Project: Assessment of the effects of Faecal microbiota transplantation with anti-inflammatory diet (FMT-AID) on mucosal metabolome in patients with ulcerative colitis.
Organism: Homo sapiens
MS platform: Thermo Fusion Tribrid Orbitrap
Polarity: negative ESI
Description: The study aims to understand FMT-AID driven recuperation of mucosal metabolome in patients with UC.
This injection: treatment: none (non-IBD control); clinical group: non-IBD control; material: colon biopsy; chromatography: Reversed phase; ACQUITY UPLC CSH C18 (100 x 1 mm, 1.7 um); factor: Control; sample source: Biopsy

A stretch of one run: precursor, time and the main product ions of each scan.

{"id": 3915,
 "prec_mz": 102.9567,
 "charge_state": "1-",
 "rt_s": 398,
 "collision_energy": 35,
 "mass_to_charge": [53.3933,54.0205,56.8730,70.4420,73.4405],
 "abundance": [92,76,91,91,100]}

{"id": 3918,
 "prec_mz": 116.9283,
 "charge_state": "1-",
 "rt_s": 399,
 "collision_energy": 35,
 "mass_to_charge": [73.0290,99.9254,100.9256,116.9280],
 "abundance": [1,84,3,100]}

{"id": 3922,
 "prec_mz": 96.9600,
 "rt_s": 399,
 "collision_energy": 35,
 "mass_to_charge": [57.7854,72.5983,78.9586,79.9569,96.9597],
 "abundance": [1,1,83,35,100]}

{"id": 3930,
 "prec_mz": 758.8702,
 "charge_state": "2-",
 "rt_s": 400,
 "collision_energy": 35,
 "mass_to_charge": [124.0398,127.0509,128.0348,145.0976,212.1398,256.1296,663.3268,734.8563,736.8530,758.8670],
 "abundance": [5,8,77,20,18,41,17,6,7,100]}

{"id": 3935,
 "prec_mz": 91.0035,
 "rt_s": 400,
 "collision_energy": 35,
 "mass_to_charge": [50.2809,51.5500,53.6094,53.7895,54.0111,60.4929,63.1905,65.2513,66.9700],
 "abundance": [88,77,100,88,87,82,89,93,92]}

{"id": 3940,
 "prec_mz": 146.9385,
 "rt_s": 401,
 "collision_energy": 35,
 "mass_to_charge": [61.9878,97.8582,100.9252,102.9313,102.9371],
 "abundance": [100,4,5,31,5]}

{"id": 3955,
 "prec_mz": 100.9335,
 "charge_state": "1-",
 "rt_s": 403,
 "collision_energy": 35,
 "mass_to_charge": [56.9920,61.1190,63.8268,65.1964,66.1487,79.8184,81.1298],
 "abundance": [82,81,83,100,89,96,93]}

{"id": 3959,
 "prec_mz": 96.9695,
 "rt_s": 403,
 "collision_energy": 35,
 "mass_to_charge": [59.3879,63.7434,78.9585,79.9568,82.4720],
 "abundance": [1,1,100,42,1]}

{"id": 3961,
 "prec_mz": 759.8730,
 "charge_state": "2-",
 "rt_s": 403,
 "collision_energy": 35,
 "mass_to_charge": [127.0505,128.0346,129.0379,145.0974,212.1393,256.1291,257.1329,663.8286,664.3285,759.8682],
 "abundance": [10,100,7,30,24,51,13,11,8,74]}

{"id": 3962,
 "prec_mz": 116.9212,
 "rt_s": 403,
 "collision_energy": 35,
 "mass_to_charge": [73.0288,99.9251,100.9253],
 "abundance": [2,100,3]}

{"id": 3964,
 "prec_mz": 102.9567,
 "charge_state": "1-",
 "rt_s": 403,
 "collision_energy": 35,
 "mass_to_charge": [50.4138,53.5965,66.2250,72.4601,78.5697,88.5278],
 "abundance": [87,86,95,85,100,84]}

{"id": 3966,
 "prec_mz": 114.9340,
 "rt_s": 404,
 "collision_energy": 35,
 "mass_to_charge": [57.9600,60.0510,97.9307,114.9334],
 "abundance": [10,8,100,97]}

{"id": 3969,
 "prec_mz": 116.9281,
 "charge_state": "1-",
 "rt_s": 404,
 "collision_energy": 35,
 "mass_to_charge": [73.0288,99.9251,100.9253,116.9277],
 "abundance": [2,90,4,100]}

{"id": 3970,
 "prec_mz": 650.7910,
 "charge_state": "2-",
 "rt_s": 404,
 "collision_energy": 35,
 "mass_to_charge": [115.0506,128.0345,145.0610,145.0974,181.0972,212.1393,256.1290,339.1659,641.7830,650.7881],
 "abundance": [20,23,6,7,8,6,13,6,25,100]}

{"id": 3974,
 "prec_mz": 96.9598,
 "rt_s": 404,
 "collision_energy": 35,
 "mass_to_charge": [77.0436,78.9585,79.9568,96.9595],
 "abundance": [1,83,38,100]}

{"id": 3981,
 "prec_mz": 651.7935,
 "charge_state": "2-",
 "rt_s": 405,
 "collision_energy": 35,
 "mass_to_charge": [115.0506,128.0346,145.0609,145.0974,181.0973,212.1395,256.1291,642.2840,642.7850,651.7903],
 "abundance": [33,39,9,12,10,10,18,13,25,100]}

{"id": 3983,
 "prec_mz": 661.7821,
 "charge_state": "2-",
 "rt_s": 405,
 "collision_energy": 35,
 "mass_to_charge": [115.0507,128.0346,145.0610,145.0974,181.0972,212.1395,256.1293,339.1658,652.7737,661.7791],
 "abundance": [17,23,4,6,5,5,9,5,25,100]}

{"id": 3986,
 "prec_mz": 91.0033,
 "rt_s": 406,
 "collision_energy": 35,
 "mass_to_charge": [51.7670,52.3305,54.3950,56.2667,68.3413,73.7546,82.7983,86.8445,87.4734],
 "abundance": [78,79,85,100,81,87,80,84,79]}

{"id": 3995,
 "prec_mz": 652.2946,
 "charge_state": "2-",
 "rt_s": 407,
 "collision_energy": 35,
 "mass_to_charge": [115.0506,128.0346,145.0974,173.4701,181.0975,212.1392,256.1290,642.7853,643.2848,652.2910],
 "abundance": [37,40,11,11,11,12,20,18,22,100]}

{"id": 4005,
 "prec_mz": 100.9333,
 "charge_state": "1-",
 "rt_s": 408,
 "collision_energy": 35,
 "mass_to_charge": [52.0852,53.9660,61.1733,62.1949,62.9196,72.4231,91.6437,98.4864],
 "abundance": [74,86,86,80,80,92,100,86]}

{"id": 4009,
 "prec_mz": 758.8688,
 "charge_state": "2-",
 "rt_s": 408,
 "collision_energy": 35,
 "mass_to_charge": [127.0505,128.0345,145.0972,167.0448,212.1393,256.1291,534.7575,663.3240,734.8560,758.8647],
 "abundance": [8,61,23,6,16,39,5,11,8,100]}

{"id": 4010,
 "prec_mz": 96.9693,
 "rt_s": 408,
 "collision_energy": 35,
 "mass_to_charge": [59.0150,61.0295,78.9585,79.9568],
 "abundance": [1,1,100,44]}

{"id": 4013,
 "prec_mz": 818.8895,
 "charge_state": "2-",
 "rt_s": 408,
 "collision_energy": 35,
 "mass_to_charge": [127.0505,128.0346,145.0972,173.4681,212.1394,256.1291,280.4533,794.8663,796.8699,818.8851],
 "abundance": [12,100,34,38,41,92,6,7,15,77]}

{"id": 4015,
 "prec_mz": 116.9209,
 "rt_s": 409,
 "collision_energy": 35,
 "mass_to_charge": [73.0288,99.9252,100.9253],
 "abundance": [2,100,4]}

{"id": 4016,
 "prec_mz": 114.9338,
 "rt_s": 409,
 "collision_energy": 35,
 "mass_to_charge": [50.1591,50.4244,56.2585,58.8527,97.9307,99.9466,114.9334],
 "abundance": [8,8,8,8,92,9,100]}

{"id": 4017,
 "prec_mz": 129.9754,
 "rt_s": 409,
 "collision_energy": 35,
 "mass_to_charge": [61.9879,80.0377,88.0397],
 "abundance": [100,9,20]}

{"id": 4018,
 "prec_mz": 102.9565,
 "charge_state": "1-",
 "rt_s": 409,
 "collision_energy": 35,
 "mass_to_charge": [51.8273,51.9764,52.9232,63.1084,68.1137,83.8193,93.4492,93.4672,97.1399],
 "abundance": [77,84,88,96,83,87,81,100,82]}

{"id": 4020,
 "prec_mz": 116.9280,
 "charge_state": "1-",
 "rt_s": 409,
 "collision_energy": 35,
 "mass_to_charge": [73.0288,99.9251,100.9252,116.9278],
 "abundance": [2,99,3,100]}

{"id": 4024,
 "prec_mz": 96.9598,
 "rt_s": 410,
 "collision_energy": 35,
 "mass_to_charge": [50.3475,51.3612,54.5502,56.3890,61.5146,61.8671,78.9585,79.9568,86.2214,96.9595],
 "abundance": [1,1,1,1,1,1,82,35,1,100]}

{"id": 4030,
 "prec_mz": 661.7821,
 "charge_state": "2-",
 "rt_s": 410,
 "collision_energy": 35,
 "mass_to_charge": [78.9585,115.0505,128.0346,145.0607,173.4706,181.0974,212.1394,256.1292,652.7737,661.7791],
 "abundance": [4,16,21,5,13,5,6,9,25,100]}

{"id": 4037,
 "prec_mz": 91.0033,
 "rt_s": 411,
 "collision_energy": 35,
 "mass_to_charge": [53.3223,58.4892,63.7095,65.7984],
 "abundance": [100,85,83,89]}

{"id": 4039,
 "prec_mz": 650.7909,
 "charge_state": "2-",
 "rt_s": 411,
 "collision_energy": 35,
 "mass_to_charge": [115.0506,128.0346,145.0974,173.4674,181.0972,212.1397,256.1290,339.1660,641.7830,650.7882],
 "abundance": [19,22,7,10,7,5,13,6,20,100]}

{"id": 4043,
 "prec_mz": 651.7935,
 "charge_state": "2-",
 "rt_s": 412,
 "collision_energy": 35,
 "mass_to_charge": [96.9690,115.0506,128.0345,134.0464,173.4646,212.1396,256.1289,642.2845,642.7859,651.7900],
 "abundance": [12,31,37,13,28,12,19,14,22,100]}

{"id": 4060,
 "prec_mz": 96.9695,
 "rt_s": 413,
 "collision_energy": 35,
 "mass_to_charge": [55.0293,78.0606,78.9585,79.9567],
 "abundance": [1,1,100,47]}

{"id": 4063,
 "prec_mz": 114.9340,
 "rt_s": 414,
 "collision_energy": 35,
 "mass_to_charge": [77.0469,82.1107,97.9307,114.9333],
 "abundance": [7,9,100,85]}

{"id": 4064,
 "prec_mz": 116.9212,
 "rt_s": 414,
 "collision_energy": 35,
 "mass_to_charge": [73.0289,99.9251,100.9252],
 "abundance": [3,100,4]}

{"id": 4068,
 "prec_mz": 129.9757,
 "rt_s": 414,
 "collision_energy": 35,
 "mass_to_charge": [50.3708,52.6678,58.4300,59.2125,61.9878,64.6867,80.3485,81.4804,88.0398,108.7751],
 "abundance": [8,8,9,10,100,9,8,8,23,10]}

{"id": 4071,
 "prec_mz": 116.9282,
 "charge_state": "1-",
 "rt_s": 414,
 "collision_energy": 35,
 "mass_to_charge": [73.0288,99.9251,100.9253,116.9277],
 "abundance": [1,99,4,100]}

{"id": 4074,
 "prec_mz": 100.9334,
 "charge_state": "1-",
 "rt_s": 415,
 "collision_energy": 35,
 "mass_to_charge": [50.8949,54.2389,59.8619,65.8269,66.1019,67.2165,69.7417,95.8641],
 "abundance": [80,100,100,98,99,98,97,89]}

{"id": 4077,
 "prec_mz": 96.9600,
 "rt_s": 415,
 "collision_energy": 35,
 "mass_to_charge": [50.1737,62.7015,78.9585,79.9568,88.4616,90.6832,96.9595],
 "abundance": [1,1,81,32,1,1,100]}

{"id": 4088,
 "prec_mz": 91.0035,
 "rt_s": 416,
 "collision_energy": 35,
 "mass_to_charge": [56.9249,62.5036,63.5417],
 "abundance": [83,79,100]}

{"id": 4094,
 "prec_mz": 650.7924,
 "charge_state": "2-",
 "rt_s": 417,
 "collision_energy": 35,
 "mass_to_charge": [78.9583,115.0503,128.0346,173.4627,173.4719,181.0972,210.9991,256.1287,641.7828,650.7888],
 "abundance": [8,19,20,10,10,7,6,14,18,100]}

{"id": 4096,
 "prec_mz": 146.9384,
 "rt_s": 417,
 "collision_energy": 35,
 "mass_to_charge": [61.9878,67.0340,100.9250,100.9331,102.9313,102.9372,102.9480,114.9580],
 "abundance": [100,4,6,9,31,8,6,4]}

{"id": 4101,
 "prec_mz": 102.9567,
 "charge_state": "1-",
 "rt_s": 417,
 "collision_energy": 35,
 "mass_to_charge": [68.2511,78.8173,81.9913,100.8696],
 "abundance": [92,81,78,100]}

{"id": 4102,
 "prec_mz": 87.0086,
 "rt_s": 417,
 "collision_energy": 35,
 "mass_to_charge": [50.0074,87.0080],
 "abundance": [55,100]}

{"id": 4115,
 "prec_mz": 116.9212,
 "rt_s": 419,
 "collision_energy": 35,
 "mass_to_charge": [73.0289,99.9251,100.9253],
 "abundance": [3,100,4]}

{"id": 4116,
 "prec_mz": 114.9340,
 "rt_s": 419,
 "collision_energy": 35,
 "mass_to_charge": [60.4656,65.0799,97.9307,114.9333],
 "abundance": [9,9,100,90]}

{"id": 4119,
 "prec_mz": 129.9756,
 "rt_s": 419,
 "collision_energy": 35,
 "mass_to_charge": [60.0580,61.9878,88.0397,104.1118],
 "abundance": [9,100,26,11]}

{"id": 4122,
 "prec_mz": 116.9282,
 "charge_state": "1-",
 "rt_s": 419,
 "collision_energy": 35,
 "mass_to_charge": [73.0288,99.9251,100.9253,116.9278],
 "abundance": [2,100,3,100]}

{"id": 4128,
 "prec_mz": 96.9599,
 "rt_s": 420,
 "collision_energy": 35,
 "mass_to_charge": [61.0499,78.9585,79.9568,96.9595],
 "abundance": [1,84,39,100]}

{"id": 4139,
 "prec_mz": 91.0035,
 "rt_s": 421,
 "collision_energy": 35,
 "mass_to_charge": [53.5727,61.8381],
 "abundance": [100,94]}

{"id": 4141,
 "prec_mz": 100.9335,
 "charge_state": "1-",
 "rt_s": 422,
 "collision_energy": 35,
 "mass_to_charge": [50.5443,50.6519,61.2527,62.6746,67.8876,73.8124],
 "abundance": [100,73,83,74,90,76]}

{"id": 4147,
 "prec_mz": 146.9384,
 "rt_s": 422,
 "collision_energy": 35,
 "mass_to_charge": [61.9878,100.9251,102.9314,102.9478],
 "abundance": [100,8,32,7]}

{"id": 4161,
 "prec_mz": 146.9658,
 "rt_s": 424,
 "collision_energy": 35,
 "mass_to_charge": [61.9878,73.0011,82.9663,102.9312,102.9373,102.9481],
 "abundance": [100,7,8,35,7,13]}

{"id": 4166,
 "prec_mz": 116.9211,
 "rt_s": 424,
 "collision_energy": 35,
 "mass_to_charge": [73.0288,99.9252,100.9253],
 "abundance": [2,100,4]}

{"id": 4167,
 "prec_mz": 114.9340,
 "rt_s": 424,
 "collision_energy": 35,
 "mass_to_charge": [69.0765,72.1034,97.9307,114.9334],
 "abundance": [9,7,100,84]}

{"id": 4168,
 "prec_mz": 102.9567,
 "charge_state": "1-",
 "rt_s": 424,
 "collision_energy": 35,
 "mass_to_charge": [53.3367,53.3827,66.1720,90.7596,94.4957],
 "abundance": [89,100,97,76,88]}

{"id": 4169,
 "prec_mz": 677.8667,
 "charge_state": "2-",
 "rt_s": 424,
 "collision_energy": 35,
 "mass_to_charge": [73.2407,128.0344,173.4628,173.4724,242.1498,314.2162,534.2908,653.8483,668.8589,677.8626],
 "abundance": [5,11,19,22,24,5,15,6,9,100]}

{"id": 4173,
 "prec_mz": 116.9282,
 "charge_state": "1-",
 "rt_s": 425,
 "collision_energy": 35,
 "mass_to_charge": [73.0288,99.9251,100.9253,116.9278],
 "abundance": [1,100,3,96]}

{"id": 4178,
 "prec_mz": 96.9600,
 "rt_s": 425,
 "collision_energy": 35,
 "mass_to_charge": [50.7857,52.2954,54.2711,56.7664,62.2629,78.9585,79.9567,82.7846,89.2191,96.9594],
 "abundance": [1,1,1,1,1,85,40,1,1,100]}

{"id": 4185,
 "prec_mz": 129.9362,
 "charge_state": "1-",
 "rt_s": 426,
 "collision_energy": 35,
 "mass_to_charge": [57.6429,59.4803,61.9878,67.5875,77.4013,88.0397,102.4684,104.9745,109.3183,109.4340],
 "abundance": [10,10,100,10,11,30,10,10,11,10]}

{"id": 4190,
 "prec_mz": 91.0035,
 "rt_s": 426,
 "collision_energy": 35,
 "mass_to_charge": [65.0329,65.9278,87.9520],
 "abundance": [90,94,100]}

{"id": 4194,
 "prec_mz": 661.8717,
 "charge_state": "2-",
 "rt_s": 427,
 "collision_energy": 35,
 "mass_to_charge": [144.1136,145.0973,173.4675,409.2191,539.3168,609.8441,624.8494,639.8541,646.8613,661.8697],
 "abundance": [7,29,9,12,17,25,24,36,10,100]}

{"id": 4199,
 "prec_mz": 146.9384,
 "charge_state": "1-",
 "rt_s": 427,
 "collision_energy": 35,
 "mass_to_charge": [61.9878,64.8824,67.0732,100.9253,102.9314,102.9479,141.0929],
 "abundance": [100,7,7,8,43,7,9]}

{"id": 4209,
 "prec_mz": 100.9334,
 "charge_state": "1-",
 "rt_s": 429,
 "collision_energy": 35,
 "mass_to_charge": [50.5470,50.6536,52.4262,54.1344,54.4127,56.5366,66.3496,71.5447,74.2219,80.0440],
 "abundance": [88,75,78,84,90,80,92,100,74,76]}

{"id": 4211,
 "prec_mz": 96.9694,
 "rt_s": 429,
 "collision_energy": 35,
 "mass_to_charge": [55.6075,70.1380,78.9584,79.9567],
 "abundance": [2,1,100,47]}

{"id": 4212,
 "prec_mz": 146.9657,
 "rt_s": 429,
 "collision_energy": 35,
 "mass_to_charge": [61.9878,64.9287,100.9330,102.9314,128.0121],
 "abundance": [100,7,9,36,7]}

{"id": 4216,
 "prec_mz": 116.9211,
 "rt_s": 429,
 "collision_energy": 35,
 "mass_to_charge": [73.0288,99.9251,100.9253],
 "abundance": [2,100,4]}

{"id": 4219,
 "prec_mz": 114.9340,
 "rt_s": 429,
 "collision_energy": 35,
 "mass_to_charge": [65.5798,67.7890,73.7725,80.0200,97.9306,114.9333],
 "abundance": [7,7,9,8,100,76]}

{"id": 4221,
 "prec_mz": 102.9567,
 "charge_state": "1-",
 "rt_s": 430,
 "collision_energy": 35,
 "mass_to_charge": [59.1559,71.4137,74.1954,79.2398,85.1581,97.0537],
 "abundance": [77,86,87,84,92,100]}

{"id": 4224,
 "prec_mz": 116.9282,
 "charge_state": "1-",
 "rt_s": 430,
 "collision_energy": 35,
 "mass_to_charge": [73.0288,99.9251,100.9253,116.9278],
 "abundance": [2,100,4,98]}

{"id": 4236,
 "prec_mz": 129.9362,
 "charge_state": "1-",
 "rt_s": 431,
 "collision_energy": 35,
 "mass_to_charge": [55.7425,61.5132,61.9879,66.7847,72.0581,76.7007,82.2644,88.0397],
 "abundance": [12,12,100,14,16,17,14,35]}

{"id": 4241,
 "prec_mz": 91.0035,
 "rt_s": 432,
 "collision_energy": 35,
 "mass_to_charge": [59.0996,61.8538,68.6820,87.3914],
 "abundance": [100,87,94,98]}

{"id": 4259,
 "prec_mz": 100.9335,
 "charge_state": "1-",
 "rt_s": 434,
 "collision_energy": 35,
 "mass_to_charge": [64.3889,85.7492],
 "abundance": [98,100]}

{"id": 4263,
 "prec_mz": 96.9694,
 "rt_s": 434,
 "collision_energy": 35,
 "mass_to_charge": [51.3435,51.6531,53.3278,53.6618,71.4413,77.1315,77.8378,78.9585,79.9568,85.5327],
 "abundance": [2,2,2,2,2,2,2,100,39,2]}

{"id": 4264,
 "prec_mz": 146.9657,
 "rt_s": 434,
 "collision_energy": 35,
 "mass_to_charge": [61.9878,66.9572,102.9311,102.9373,103.0693,146.9651],
 "abundance": [100,7,33,8,8,10]}

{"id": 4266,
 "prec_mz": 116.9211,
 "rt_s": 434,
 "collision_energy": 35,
 "mass_to_charge": [73.0288,99.9251,100.9252],
 "abundance": [2,100,4]}

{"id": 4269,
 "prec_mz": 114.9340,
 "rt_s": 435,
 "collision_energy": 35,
 "mass_to_charge": [52.5445,62.8209,95.8012,97.9306,114.9333],
 "abundance": [8,9,8,100,96]}

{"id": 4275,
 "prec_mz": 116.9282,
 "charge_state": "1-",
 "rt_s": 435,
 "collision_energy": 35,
 "mass_to_charge": [73.0288,99.9251,100.9253,116.9278],
 "abundance": [2,100,4,93]}

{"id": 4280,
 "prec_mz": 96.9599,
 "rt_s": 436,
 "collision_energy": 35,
 "mass_to_charge": [78.9584,79.9568,80.9253,96.9594],
 "abundance": [91,37,2,100]}

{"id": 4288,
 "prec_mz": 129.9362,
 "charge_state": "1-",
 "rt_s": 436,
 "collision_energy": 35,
 "mass_to_charge": [56.9757,61.9878,88.0397,90.8939,114.8377],
 "abundance": [10,100,22,13,10]}

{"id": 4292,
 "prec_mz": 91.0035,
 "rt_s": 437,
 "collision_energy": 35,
 "mass_to_charge": [52.0567,75.3823,87.5262],
 "abundance": [100,86,83]}

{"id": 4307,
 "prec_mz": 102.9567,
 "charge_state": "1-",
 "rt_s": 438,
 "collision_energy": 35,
 "mass_to_charge": [50.4160,53.2876,54.1192,56.4939,62.5342,63.2050,67.8567,68.6099,72.1036,74.9988],
 "abundance": [85,75,73,89,96,81,87,77,85,100]}

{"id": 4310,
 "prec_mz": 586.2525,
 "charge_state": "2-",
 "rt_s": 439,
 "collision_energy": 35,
 "mass_to_charge": [87.0558,104.0347,113.0714,129.0662,181.0972,337.1866,339.1659,577.2438,577.7449,586.2486],
 "abundance": [10,6,6,30,9,6,9,57,9,100]}

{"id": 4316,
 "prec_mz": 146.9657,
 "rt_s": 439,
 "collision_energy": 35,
 "mass_to_charge": [55.0345,61.9878,82.0571,100.9328,102.9311,102.9373,132.9274,141.9967],
 "abundance": [7,100,7,8,31,8,9,7]}

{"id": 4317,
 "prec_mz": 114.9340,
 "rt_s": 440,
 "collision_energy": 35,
 "mass_to_charge": [59.8404,78.1674,97.9307,114.9333],
 "abundance": [9,9,100,97]}

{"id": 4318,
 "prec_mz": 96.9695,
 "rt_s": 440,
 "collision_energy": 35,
 "mass_to_charge": [50.3540,54.3212,58.8073,66.1464,78.9585,79.9568,88.3091],
 "abundance": [2,2,2,1,100,41,2]}

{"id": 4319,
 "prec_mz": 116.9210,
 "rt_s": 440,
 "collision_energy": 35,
 "mass_to_charge": [73.0290,99.9251,100.9252],
 "abundance": [2,100,4]}

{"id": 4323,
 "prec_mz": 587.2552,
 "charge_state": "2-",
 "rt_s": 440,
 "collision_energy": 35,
 "mass_to_charge": [87.0556,96.0084,113.0712,128.0345,129.0661,181.0969,224.1392,577.7438,578.2440,587.2483],
 "abundance": [13,7,12,16,34,15,9,26,33,100]}

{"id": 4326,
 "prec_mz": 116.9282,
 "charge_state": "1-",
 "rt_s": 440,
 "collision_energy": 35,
 "mass_to_charge": [73.0289,99.9251,100.9253,116.9278],
 "abundance": [2,100,4,97]}

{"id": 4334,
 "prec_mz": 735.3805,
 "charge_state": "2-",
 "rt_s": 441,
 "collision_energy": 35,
 "mass_to_charge": [145.0974,198.1603,241.0931,242.1497,534.2913,717.3636,717.8580,726.3707,726.8734,735.3759],
 "abundance": [8,8,12,62,28,14,10,100,14,90]}

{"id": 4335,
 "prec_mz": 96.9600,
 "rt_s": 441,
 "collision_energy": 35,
 "mass_to_charge": [60.5751,62.2110,67.1728,78.9585,79.9568,96.9594],
 "abundance": [1,2,2,89,38,100]}

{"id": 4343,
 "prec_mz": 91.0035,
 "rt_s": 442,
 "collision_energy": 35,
 "mass_to_charge": [55.8389,56.3956,58.3055,69.2374,69.2813,77.9937],
 "abundance": [100,91,81,92,93,93]}

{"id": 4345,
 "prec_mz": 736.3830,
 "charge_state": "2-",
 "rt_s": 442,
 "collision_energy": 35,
 "mass_to_charge": [173.4698,198.1603,241.0930,242.1498,243.1536,534.2907,535.2944,726.8723,727.3740,736.3826],
 "abundance": [55,20,22,100,28,27,24,48,91,77]}

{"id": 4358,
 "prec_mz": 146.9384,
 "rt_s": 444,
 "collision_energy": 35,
 "mass_to_charge": [61.9879,69.0023,99.0084,102.9312,102.9371,115.1454,133.1380],
 "abundance": [100,9,9,56,11,9,10]}

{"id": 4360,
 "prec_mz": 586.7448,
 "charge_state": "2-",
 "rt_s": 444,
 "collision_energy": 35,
 "mass_to_charge": [113.0713,115.0506,128.0346,145.0609,146.0450,181.0972,339.1660,577.7359,586.7410,670.2373],
 "abundance": [4,16,13,4,4,6,5,23,100,5]}

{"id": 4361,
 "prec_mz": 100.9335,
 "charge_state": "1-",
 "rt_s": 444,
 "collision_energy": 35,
 "mass_to_charge": [50.8544,56.1864,66.1160,69.7096,91.1475],
 "abundance": [84,83,100,89,97]}

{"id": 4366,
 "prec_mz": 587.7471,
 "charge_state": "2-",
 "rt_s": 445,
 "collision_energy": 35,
 "mass_to_charge": [113.0713,115.0506,128.0345,145.0612,146.0450,181.0973,339.1654,578.2370,578.7380,587.7429],
 "abundance": [6,27,27,6,8,11,7,13,21,100]}

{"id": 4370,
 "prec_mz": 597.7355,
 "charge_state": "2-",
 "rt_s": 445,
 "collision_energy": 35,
 "mass_to_charge": [115.0505,128.0346,173.4695,181.0973,339.1662,392.1418,515.6918,588.7265,597.7315,692.2161],
 "abundance": [15,13,6,4,5,4,4,15,100,8]}

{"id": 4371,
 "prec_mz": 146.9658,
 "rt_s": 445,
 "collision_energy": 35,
 "mass_to_charge": [61.0847,61.9878,94.8693,99.0081,102.9313,102.9370,121.8408],
 "abundance": [10,100,11,16,70,16,12]}

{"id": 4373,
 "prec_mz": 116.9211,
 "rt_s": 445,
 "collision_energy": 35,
 "mass_to_charge": [73.0288,99.9251,100.9253],
 "abundance": [2,100,5]}

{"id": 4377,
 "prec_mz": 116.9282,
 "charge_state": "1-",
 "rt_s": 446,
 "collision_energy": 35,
 "mass_to_charge": [73.0288,99.9251,100.9252,116.9278],
 "abundance": [2,100,4,99]}

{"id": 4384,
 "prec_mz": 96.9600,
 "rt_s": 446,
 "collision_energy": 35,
 "mass_to_charge": [77.0984,78.9584,79.9568,94.0967,96.9594],
 "abundance": [2,97,35,2,100]}

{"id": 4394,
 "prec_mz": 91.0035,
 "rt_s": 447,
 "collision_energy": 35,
 "mass_to_charge": [50.1493,56.3422,57.9889,59.7398,74.8535,76.0133],
 "abundance": [100,79,82,81,95,86]}

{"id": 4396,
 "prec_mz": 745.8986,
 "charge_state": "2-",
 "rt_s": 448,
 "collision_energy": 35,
 "mass_to_charge": [128.0345,130.0866,173.4679,232.1081,252.1455,686.8634,692.8630,701.8682,723.8813,745.8946],
 "abundance": [19,22,31,24,9,36,7,31,40,100]}

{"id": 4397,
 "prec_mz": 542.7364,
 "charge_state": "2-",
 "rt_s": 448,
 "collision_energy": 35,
 "mass_to_charge": [87.0558,88.0398,129.0662,181.0972,312.1552,339.1653,533.7278,534.2289,542.7331,598.2156],
 "abundance": [9,10,31,11,11,10,49,8,100,10]}

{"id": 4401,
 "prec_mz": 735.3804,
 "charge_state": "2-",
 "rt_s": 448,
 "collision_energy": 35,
 "mass_to_charge": [145.0972,173.4674,242.1499,406.7494,534.2911,698.9460,717.8591,726.3701,726.8679,735.3779],
 "abundance": [8,100,41,6,26,6,6,81,7,71]}

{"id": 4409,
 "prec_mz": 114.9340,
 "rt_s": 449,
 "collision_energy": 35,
 "mass_to_charge": [50.3792,54.2365,59.8321,63.2838,63.5004,97.9308,114.9333],
 "abundance": [7,8,6,7,7,100,90]}

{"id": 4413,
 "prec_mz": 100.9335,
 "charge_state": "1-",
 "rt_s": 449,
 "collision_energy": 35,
 "mass_to_charge": [51.7108,54.3042,55.7040,58.4030,62.2886,70.7456,70.9122,74.5404],
 "abundance": [85,75,79,95,92,100,72,91]}

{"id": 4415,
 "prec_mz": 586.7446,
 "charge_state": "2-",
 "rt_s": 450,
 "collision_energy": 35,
 "mass_to_charge": [115.0505,128.0345,145.0611,173.4685,181.0975,241.1182,339.1657,577.7358,586.7407,670.2352],
 "abundance": [16,18,7,4,7,5,6,21,100,5]}

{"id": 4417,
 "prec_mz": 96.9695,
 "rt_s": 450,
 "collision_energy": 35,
 "mass_to_charge": [51.0741,78.9585,79.9568],
 "abundance": [2,100,36]}

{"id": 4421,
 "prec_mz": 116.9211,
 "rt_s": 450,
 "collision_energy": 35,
 "mass_to_charge": [73.0288,99.9252,100.9253],
 "abundance": [2,100,4]}

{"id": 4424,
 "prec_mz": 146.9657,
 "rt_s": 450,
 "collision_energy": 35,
 "mass_to_charge": [61.9878,69.9566,100.9254,102.9312,105.0926],
 "abundance": [100,15,12,56,15]}

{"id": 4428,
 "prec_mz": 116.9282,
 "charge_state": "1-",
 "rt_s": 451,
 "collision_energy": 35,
 "mass_to_charge": [73.0288,99.9251,100.9253,116.9277],
 "abundance": [1,100,5,98]}

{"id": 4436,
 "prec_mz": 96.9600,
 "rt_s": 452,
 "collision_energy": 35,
 "mass_to_charge": [61.9317,69.0162,78.9585,79.9568,96.9595],
 "abundance": [2,3,100,39,96]}

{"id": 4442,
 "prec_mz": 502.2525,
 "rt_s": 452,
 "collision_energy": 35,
 "mass_to_charge": [116.0710,128.0348,130.0863,172.0719,299.2076,442.2281,458.2589,472.2394,484.2416,502.2491],
 "abundance": [19,15,18,22,15,31,17,21,17,100]}

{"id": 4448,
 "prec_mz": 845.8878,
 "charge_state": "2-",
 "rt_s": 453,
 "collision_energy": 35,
 "mass_to_charge": [109.0160,115.0505,145.0607,173.4669,181.0971,224.1394,225.0867,402.2118,836.8767,845.8818],
 "abundance": [52,99,33,35,63,34,47,33,33,100]}

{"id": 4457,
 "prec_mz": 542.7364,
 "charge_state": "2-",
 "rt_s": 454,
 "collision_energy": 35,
 "mass_to_charge": [96.0084,114.0552,129.0660,129.1028,173.4666,226.1184,312.1550,524.2697,533.7278,542.7322],
 "abundance": [15,29,22,7,100,32,10,30,30,71]}
